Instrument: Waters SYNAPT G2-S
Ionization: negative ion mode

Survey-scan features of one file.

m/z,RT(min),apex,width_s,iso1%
441.174,2.78,1.4e3,6,-
447.220,2.78,1.1e3,10,-
333.116,2.78,8.1e2,11,-
432.186,2.78,7.0e2,7,-
376.141,2.80,4.0e3,7,-
378.157,2.80,3.6e3,5,40
345.117,2.80,1.4e3,11,-
489.139,2.80,8.2e2,13,-
303.071,2.80,7.6e2,7,-
121.030,2.80,7.5e2,9,-
192.067,2.80,6.7e2,7,-
381.116,2.80,5.2e2,6,-
447.020,2.80,5.0e2,28,-
274.073,2.80,4.2e2,12,-
330.100,2.80,3.9e2,12,-
204.030,2.80,3.9e2,14,-
156.045,2.81,5.6e3,4,-
405.174,2.81,2.4e3,5,-
351.024,2.81,2.3e3,5,-
429.173,2.81,1.9e3,5,-
369.114,2.81,1.8e3,3,-
225.077,2.81,1.3e3,3,-
128.050,2.81,1.2e3,4,-
137.025,2.81,7.5e2,7,-
285.039,2.81,3.6e2,8,-
457.169,2.81,3.1e2,19,-
529.062,2.83,3.4e3,5,-
348.146,2.83,2.2e3,6,-
392.136,2.83,2.0e3,5,-
291.134,2.83,2.0e3,4,-
833.277,2.83,1.3e3,4,-
261.134,2.83,1.3e3,4,-
136.040,2.83,1.2e3,5,-
293.117,2.83,1.1e3,5,-
195.066,2.83,8.8e2,7,-
413.085,2.83,8.1e2,4,-
353.125,2.83,5.6e2,7,-
340.188,2.83,4.4e2,8,-
276.089,2.83,4.3e2,9,-
369.096,2.85,3.3e3,4,-
469.051,2.85,2.8e3,4,-
332.116,2.85,2.7e3,10,21
126.092,2.85,2.0e3,4,-
202.108,2.85,1.4e3,5,-
377.143,2.85,1.3e3,9,-
246.008,2.85,1.1e3,10,-
307.174,2.85,9.6e2,11,-
437.164,2.85,9.3e2,5,-
439.159,2.85,5.8e2,21,-
242.996,2.87,5.1e3,11,-
263.149,2.87,3.8e3,4,-
418.206,2.87,3.5e3,8,21
243.123,2.87,2.7e3,5,-
253.050,2.87,2.7e3,4,-
397.098,2.87,2.5e3,3,-
246.991,2.87,2.3e3,10,-
213.113,2.87,2.1e3,3,-
191.019,2.87,1.7e3,13,-
521.163,2.87,1.5e3,3,-
227.128,2.87,1.3e3,5,-
296.007,2.87,1.2e3,6,-
343.138,2.87,1.2e3,4,-
395.132,2.87,1.2e3,3,-
288.090,2.87,1.1e3,5,-
111.009,2.87,1.0e3,12,-
245.139,2.87,9.8e2,5,-
213.076,2.87,9.6e2,4,-
304.121,2.87,9.6e2,5,-
227.038,2.87,9.3e2,19,-
358.197,2.87,8.0e2,7,-
244.120,2.87,7.8e2,7,-
493.097,2.87,5.0e2,6,-
295.012,2.87,5.0e2,9,-
418.176,2.87,4.8e2,8,-
217.018,2.87,4.3e2,22,-
269.139,2.87,4.2e2,40,-
399.125,2.87,4.0e2,4,-
279.045,2.87,3.8e2,14,-
144.045,2.87,3.4e2,8,-
273.006,2.88,3.4e3,18,-
306.994,2.88,2.9e3,10,-
251.103,2.88,2.0e3,5,-
367.141,2.88,1.4e3,6,-
373.111,2.88,1.3e3,3,-
404.171,2.88,1.0e3,6,-
313.092,2.88,9.1e2,3,-
301.164,2.88,8.6e2,11,-
445.205,2.88,8.3e2,20,-
285.006,2.88,7.0e2,11,-
333.190,2.88,5.7e2,9,-
252.086,2.88,5.6e2,12,-
326.160,2.88,5.3e2,13,-
317.159,2.88,5.3e2,9,-
427.195,2.90,3.1e3,4,-
283.154,2.90,1.9e3,5,-
273.170,2.90,1.5e3,7,-
419.190,2.90,1.4e3,8,-
287.149,2.90,1.2e3,6,-
292.121,2.90,1.1e3,4,-
139.040,2.90,9.1e2,14,-
